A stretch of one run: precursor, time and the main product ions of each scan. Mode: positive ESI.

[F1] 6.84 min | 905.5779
50-100%:
905.5800
0-10%:
83.8979; 138.1509; 184.7873; 272.9095; 309.2544; 382.1480

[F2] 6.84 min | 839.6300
50-100%:
839.6366
0-10%:
89.9644; 100.9502; 101.0455; 357.3646; 401.6967; 552.6136; 642.8872; 644.1323

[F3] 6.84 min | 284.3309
50-100%:
186.2213
10-50%:
99.0809; 116.9735; 187.2274; 233.9000; 238.8820; 261.8946
0-10%:
107.9677; 210.8858; 228.8972

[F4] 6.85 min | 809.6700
50-100%:
809.6664
0-10%:
122.9973; 283.2660; 387.1638; 435.4047; 747.5331

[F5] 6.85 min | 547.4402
50-100%:
209.0478
10-50%:
200.2372; 210.0518; 293.1453
0-10%:
79.9573; 89.0607; 130.1601; 133.0868; 186.1473; 461.3393

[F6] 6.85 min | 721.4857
50-100%:
91.0588; 147.1199
10-50%:
77.0430; 93.0381; 105.0745; 133.1060; 148.1242; 161.1375; 217.1985; 231.2177

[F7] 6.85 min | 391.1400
50-100%:
149.0232; 345.1319
10-50%:
331.1174; 346.1349; 363.1414; 391.1449
0-10%:
150.0287; 167.0362; 200.2374; 347.1168

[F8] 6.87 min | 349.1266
50-100%:
349.1266
10-50%:
89.0602; 151.0965; 173.0683
0-10%:
85.1025; 107.0716; 133.0873; 179.0925; 305.2149; 305.2741

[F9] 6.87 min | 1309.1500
50-100%:
665.5689; 666.5710
10-50%:
667.5709
0-10%:
639.0663; 1285.1005

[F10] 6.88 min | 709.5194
50-100%:
379.3133; 691.6124; 692.6043
10-50%:
380.3246; 455.3050; 511.3316; 525.3513; 641.4896; 642.4871; 691.5120

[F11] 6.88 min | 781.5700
50-100%:
781.5590
0-10%:
203.9791; 213.0089; 214.9883; 229.0016; 247.0161; 371.7501; 601.4979; 602.4993; 763.5635

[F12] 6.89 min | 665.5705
50-100%:
171.0137
10-50%:
153.0030; 155.0188; 391.3054; 643.5872; 665.5698
0-10%:
172.0138; 399.0079; 407.2981; 644.5909

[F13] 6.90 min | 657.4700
50-100%:
657.4711
10-50%:
171.0138
0-10%:
89.0611; 155.0208; 172.0163; 173.0125; 200.2400; 407.3081; 408.3097; 419.2628

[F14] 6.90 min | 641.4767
50-100%:
641.4775
0-10%:
171.0137; 172.0160; 173.0131; 213.0101; 214.9890; 229.0009; 433.2970; 601.4849; 602.5015

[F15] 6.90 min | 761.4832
50-100%:
761.4830
0-10%:
91.0583; 100.1129

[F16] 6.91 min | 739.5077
50-100%:
229.0011; 433.2980
10-50%:
213.0063; 214.9855; 232.9960; 247.0116; 267.0895; 281.1053; 307.2111; 434.2996

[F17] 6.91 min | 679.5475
50-100%:
679.5477
0-10%:
495.2646

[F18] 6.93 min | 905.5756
50-100%:
905.5797
0-10%:
84.9568; 215.2583; 229.2502; 240.9294; 445.7887

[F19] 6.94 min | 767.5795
50-100%:
767.5817
0-10%:
101.0720; 130.1590; 200.2403; 213.0085; 214.9871; 229.0048; 247.0144; 265.9847; 643.0389

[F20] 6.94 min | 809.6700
50-100%:
809.6663
0-10%:
140.8247; 225.9909; 229.0026; 247.0157; 327.7634; 634.2106; 699.0957; 747.5312

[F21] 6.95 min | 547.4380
50-100%:
209.0478
10-50%:
130.1598; 200.2370; 210.0524; 293.1466
0-10%:
89.0607; 101.0724; 201.2424; 270.3188; 461.3374

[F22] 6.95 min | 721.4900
50-100%:
91.0578; 147.1199
10-50%:
77.0430; 93.0371; 105.0735; 133.1043; 217.1983; 231.2172
0-10%:
83.0869; 165.1331

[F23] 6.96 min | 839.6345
50-100%:
839.6366
0-10%:
510.0732; 632.8323; 647.9290; 821.6313; 823.6418

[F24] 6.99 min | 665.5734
50-100%:
171.0137; 665.5692
10-50%:
153.0030; 155.0188; 391.3050; 643.5874
0-10%:
172.0137; 392.3054; 407.3004; 644.5878

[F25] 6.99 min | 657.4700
50-100%:
657.4709
10-50%:
171.0162
0-10%:
89.0611; 155.0208; 172.0163; 173.0130; 200.2401; 407.3097; 573.3925; 574.3935

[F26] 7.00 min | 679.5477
50-100%:
679.5478
0-10%:
495.2727

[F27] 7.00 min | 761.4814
50-100%:
761.4836
0-10%:
91.0587; 100.1131; 101.0723; 285.0135; 299.0666; 301.0625; 355.0730; 356.0753

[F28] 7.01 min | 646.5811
50-100%:
200.2370
10-50%:
201.2435
0-10%:
89.0608; 116.1445; 130.1601; 228.0492; 245.0917; 557.3812; 625.0391; 629.4189

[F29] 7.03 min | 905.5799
50-100%:
905.5804
0-10%:
99.0309; 413.9835; 435.3871

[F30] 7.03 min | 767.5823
50-100%:
767.5823
0-10%:
187.9748; 197.0136; 200.2377; 214.9886; 229.0051; 247.0158; 482.4811; 496.7695; 548.6251

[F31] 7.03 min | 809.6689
50-100%:
809.6663
0-10%:
223.9495; 542.4622; 747.5369

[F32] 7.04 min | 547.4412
50-100%:
209.0478
10-50%:
130.1607; 200.2402; 201.2432; 210.0516; 270.2476; 293.1418; 547.4341
0-10%:
101.0723; 270.3187

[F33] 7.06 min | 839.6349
50-100%:
839.6375
0-10%:
89.0909; 342.1470; 509.3571; 677.5491

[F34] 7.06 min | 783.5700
50-100%:
783.5669
10-50%:
229.0041
0-10%:
94.8623; 105.0361; 214.9871; 228.8272; 232.9977; 247.0158; 707.8245; 765.5667

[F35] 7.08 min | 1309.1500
50-100%:
665.5693; 666.5720
10-50%:
667.5706

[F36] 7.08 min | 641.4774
50-100%:
641.4781
0-10%:
155.0211; 171.0139; 172.0139; 173.0133; 213.0100; 214.9855; 229.0050; 433.2987; 601.4841

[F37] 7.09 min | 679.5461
50-100%:
679.5480
0-10%:
200.2397

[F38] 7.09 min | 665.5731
50-100%:
171.0138
10-50%:
155.0190; 391.3053; 643.5880; 665.5699
0-10%:
153.0036; 172.0137; 219.1742; 407.3018; 644.5924

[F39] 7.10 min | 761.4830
50-100%:
761.4836
0-10%:
101.0721

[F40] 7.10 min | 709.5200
50-100%:
691.5998; 692.6040
10-50%:
200.2400; 379.3142; 455.3081; 511.3367; 525.3523
0-10%:
379.2343; 641.4904; 642.4936

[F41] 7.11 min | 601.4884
50-100%:
229.0012; 601.4850
10-50%:
197.0115; 213.0064; 214.9856; 230.0013; 232.9963; 247.0117; 267.0941; 281.1048

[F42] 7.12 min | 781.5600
50-100%:
781.5591
0-10%:
171.8600; 200.2391; 213.0089; 213.1079; 214.9892; 229.0046; 241.9598; 556.1131; 763.5541

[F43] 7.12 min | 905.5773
50-100%:
905.5802
0-10%:
226.7527; 236.9997; 242.2883; 355.7594; 369.1742; 857.6595

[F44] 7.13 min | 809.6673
50-100%:
809.6659
0-10%:
130.1598; 136.1794; 200.2391; 281.0104; 291.8853; 396.9430; 448.8548; 621.8826; 747.5242

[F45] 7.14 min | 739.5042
50-100%:
229.0011; 433.2984
10-50%:
213.0062; 214.9855; 232.9961; 247.0158; 267.0892; 281.1053; 307.2114; 434.3003

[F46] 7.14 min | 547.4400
50-100%:
209.0515
10-50%:
200.2405; 201.2436; 210.0496; 293.1469
0-10%:
130.1605; 209.0300; 270.3191; 343.2255; 461.3351

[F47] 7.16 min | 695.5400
50-100%:
695.5415
0-10%:
171.0159; 200.2398; 365.2548; 366.2568; 677.5332; 678.5320; 679.5497

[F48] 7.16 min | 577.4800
50-100%:
577.4797
10-50%:
130.1592
0-10%:
200.2391; 240.9874; 254.9671; 255.0017; 268.9818; 270.3197; 325.0825; 409.1803

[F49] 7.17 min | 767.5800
50-100%:
767.5817
0-10%:
111.0910; 124.0364; 200.2391; 214.9869; 229.0050; 247.0153; 590.3327; 654.1986

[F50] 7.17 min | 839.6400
50-100%:
839.6378
0-10%:
208.2453; 636.3234; 821.6382

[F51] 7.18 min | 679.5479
50-100%:
679.5479
0-10%:
678.5356; 679.4349

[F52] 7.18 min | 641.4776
50-100%:
641.4780
0-10%:
171.0163; 172.0156; 173.0135; 200.2399; 214.9891; 229.0012; 433.3069; 601.4860; 602.4907

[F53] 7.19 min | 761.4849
50-100%:
761.4836

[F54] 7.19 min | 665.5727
50-100%:
171.0138; 665.5699
10-50%:
153.0032; 155.0189; 391.3057; 643.5867
0-10%:
172.0134; 219.1745; 407.3007; 644.5887

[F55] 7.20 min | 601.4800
50-100%:
229.0012; 601.4850
10-50%:
197.0115; 198.9914; 213.0064; 214.9854; 230.0017; 232.9960; 247.0117; 281.1055

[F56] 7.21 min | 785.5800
50-100%:
785.5742
0-10%:
77.9832; 176.1684; 200.2387; 213.0105; 229.0051; 247.0143; 373.3680; 382.1584

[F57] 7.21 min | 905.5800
50-100%:
905.5801
0-10%:
81.0715; 130.1601; 327.7579; 329.2464; 406.8867

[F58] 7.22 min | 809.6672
50-100%:
809.6665
0-10%:
130.1604; 200.2403; 226.9542; 424.2540; 442.3444; 635.8694; 688.4733; 747.5193; 765.5529

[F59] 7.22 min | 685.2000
50-100%:
91.0578; 359.0278
10-50%:
167.0552; 225.0428; 239.0948; 299.0610; 355.0685; 360.0285; 429.0877; 430.0887

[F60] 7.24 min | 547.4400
50-100%:
200.2371; 209.0481
10-50%:
201.2437; 210.0520; 270.3206; 293.1466
0-10%:
90.9779; 101.0722; 271.3243; 461.3339

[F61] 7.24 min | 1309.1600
50-100%:
665.5685; 666.5717
10-50%:
667.5724
0-10%:
499.3921; 1261.0996

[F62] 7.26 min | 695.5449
50-100%:
695.5418
0-10%:
200.2374; 365.2546; 455.3052; 677.5323; 678.5348

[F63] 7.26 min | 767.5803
50-100%:
767.5814
0-10%:
101.0722; 200.2387; 214.9887; 229.0046; 275.2618; 329.2500; 380.9925; 507.3108; 749.5235

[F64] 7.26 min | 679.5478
50-100%:
679.5478
0-10%:
678.5327

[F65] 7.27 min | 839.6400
50-100%:
839.6378
0-10%:
113.8492; 149.0271; 351.8467; 821.6475

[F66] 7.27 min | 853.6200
50-100%:
853.6167
0-10%:
111.9590; 118.1322; 508.7124; 729.9807; 835.6060

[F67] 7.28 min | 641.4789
50-100%:
641.4777
0-10%:
155.0207; 171.0138; 172.0164; 173.0136; 214.9887; 229.0015; 433.2976; 601.4846; 602.5003

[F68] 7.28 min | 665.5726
50-100%:
171.0138; 665.5692
10-50%:
155.0189; 391.3056; 643.5881
0-10%:
153.0032; 172.0133; 219.1743; 407.2990; 644.5897

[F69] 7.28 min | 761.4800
50-100%:
761.4834
0-10%:
100.1133; 101.0722; 200.2393

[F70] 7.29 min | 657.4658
50-100%:
657.4717
10-50%:
171.0163
0-10%:
89.0611; 155.0206; 172.0164; 173.0124; 200.2376; 407.3065; 523.3382; 573.3916

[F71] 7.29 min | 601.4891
50-100%:
229.0011; 601.4849
10-50%:
197.0115; 198.9908; 213.0063; 214.9855; 230.0011; 232.9961; 247.0116; 281.1052

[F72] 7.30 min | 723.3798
50-100%:
723.3767
10-50%:
147.1199
0-10%:
91.0578; 93.0378; 105.0739; 133.1059; 148.1243; 171.0154; 200.2404; 217.2001

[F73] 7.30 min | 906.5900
50-100%:
906.5828
0-10%:
91.0587; 92.0544; 285.0124; 299.0652; 359.0319; 530.4663; 774.7921

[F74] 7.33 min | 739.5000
50-100%:
229.0011; 433.2982
10-50%:
213.0066; 214.9856; 232.9958; 247.0115; 267.0893; 281.1052; 307.2120; 434.3000

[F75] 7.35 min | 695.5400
50-100%:
695.5418
0-10%:
200.2399; 365.2545; 677.5291; 678.5343

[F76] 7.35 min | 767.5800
50-100%:
767.5815
0-10%:
101.0729; 158.9659; 197.0147; 229.0052; 329.2514; 621.4138; 700.3945; 738.4751; 748.5239

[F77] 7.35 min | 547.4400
50-100%:
200.2373; 209.0478
10-50%:
201.2439; 210.0513; 270.3202; 293.1459
0-10%:
90.9779; 130.1603; 271.3206; 343.2268

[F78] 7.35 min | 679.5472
50-100%:
679.5480
0-10%:
678.5366

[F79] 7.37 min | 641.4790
50-100%:
641.4780
0-10%:
155.0209; 171.0138; 172.0166; 197.0148; 214.9865; 229.0013; 247.0153; 433.2980; 601.4864

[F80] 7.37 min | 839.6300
50-100%:
839.6379
0-10%:
426.4590; 559.9890; 683.3748

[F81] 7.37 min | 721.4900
50-100%:
91.0578; 147.1199
10-50%:
93.0370; 105.0734; 133.1043; 200.2403; 217.1987; 231.2172
0-10%:
77.0429; 129.1105

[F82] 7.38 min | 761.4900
50-100%:
761.4838
0-10%:
200.2392

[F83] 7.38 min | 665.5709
50-100%:
171.0138
10-50%:
153.0033; 155.0188; 391.3055; 643.5873; 665.5696
0-10%:
172.0131; 219.1730; 407.3016; 644.5871

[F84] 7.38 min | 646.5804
50-100%:
200.2402
10-50%:
201.2424
0-10%:
130.1604; 171.0152; 218.7982; 227.9020; 245.0896; 557.3834; 629.4185

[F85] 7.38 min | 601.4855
50-100%:
229.0012; 601.4847
10-50%:
197.0115; 198.9913; 213.0063; 214.9855; 230.0010; 232.9962; 247.0117
0-10%:
281.1048

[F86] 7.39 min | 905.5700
50-100%:
905.5806
0-10%:
75.9951; 107.0700; 130.8311; 242.2868; 264.1196

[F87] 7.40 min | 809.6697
50-100%:
809.6656
0-10%:
98.8610; 200.2385; 229.0034; 247.2020; 287.7967; 303.0692; 308.0233; 747.5358; 771.9054

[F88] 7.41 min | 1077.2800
50-100%:
91.0579
10-50%:
285.0143; 287.0072; 299.0610; 301.0587; 355.0689; 356.0700; 357.0677; 359.0340; 361.0257

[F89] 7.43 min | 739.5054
50-100%:
229.0013; 433.2978
10-50%:
197.0113; 213.0064; 214.9856; 247.0117; 267.0939; 281.1051; 307.2126; 434.2994

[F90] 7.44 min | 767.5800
50-100%:
767.5804
0-10%:
90.9779; 95.9317; 175.0735; 229.0049; 247.0156; 275.8048; 329.2487; 597.7448

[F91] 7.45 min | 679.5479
50-100%:
679.5482
0-10%:
200.2407

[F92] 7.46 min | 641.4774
50-100%:
641.4780
0-10%:
155.0210; 171.0137; 172.0160; 173.0134; 214.9886; 229.0049; 433.2978; 601.4838; 602.5007

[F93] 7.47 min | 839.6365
50-100%:
839.6373
0-10%:
348.8169; 489.7112; 822.6422

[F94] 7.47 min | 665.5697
50-100%:
171.0138; 665.5693
10-50%:
153.0032; 155.0189; 391.3055; 643.5869
0-10%:
172.0141; 219.1735; 407.3033; 644.5909

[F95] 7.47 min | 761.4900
50-100%:
761.4838
0-10%:
695.5464

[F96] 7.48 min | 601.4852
50-100%:
229.0013; 601.4858
10-50%:
197.0115; 198.9908; 213.0063; 214.9856; 230.0013; 232.9960; 247.0117; 281.1053

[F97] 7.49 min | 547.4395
50-100%:
209.0513
10-50%:
130.1597; 200.2369; 201.2432; 210.0518; 270.3206; 293.1451; 547.4362
0-10%:
211.0475; 461.3352

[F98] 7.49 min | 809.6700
50-100%:
809.6665
0-10%:
97.9395; 146.0018; 229.0038; 229.2610; 245.0541; 410.1382; 434.6854; 704.5967; 747.5255

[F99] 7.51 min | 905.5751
50-100%:
905.5801
0-10%:
121.9172; 137.1537; 242.2877; 246.0612; 263.0900; 526.4811

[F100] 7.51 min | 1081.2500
50-100%:
1081.2598
0-10%:
357.0743; 370.6808; 787.5143

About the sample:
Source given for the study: Homo sapiens
Instrument: Q Exactive
Preparation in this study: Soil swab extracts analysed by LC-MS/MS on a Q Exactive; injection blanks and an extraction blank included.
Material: soil beneath corpse left hip
Health: pre rupture
Treatment: corpse decomposition
Setting: pine forest
Time: 0 days since placement
Title: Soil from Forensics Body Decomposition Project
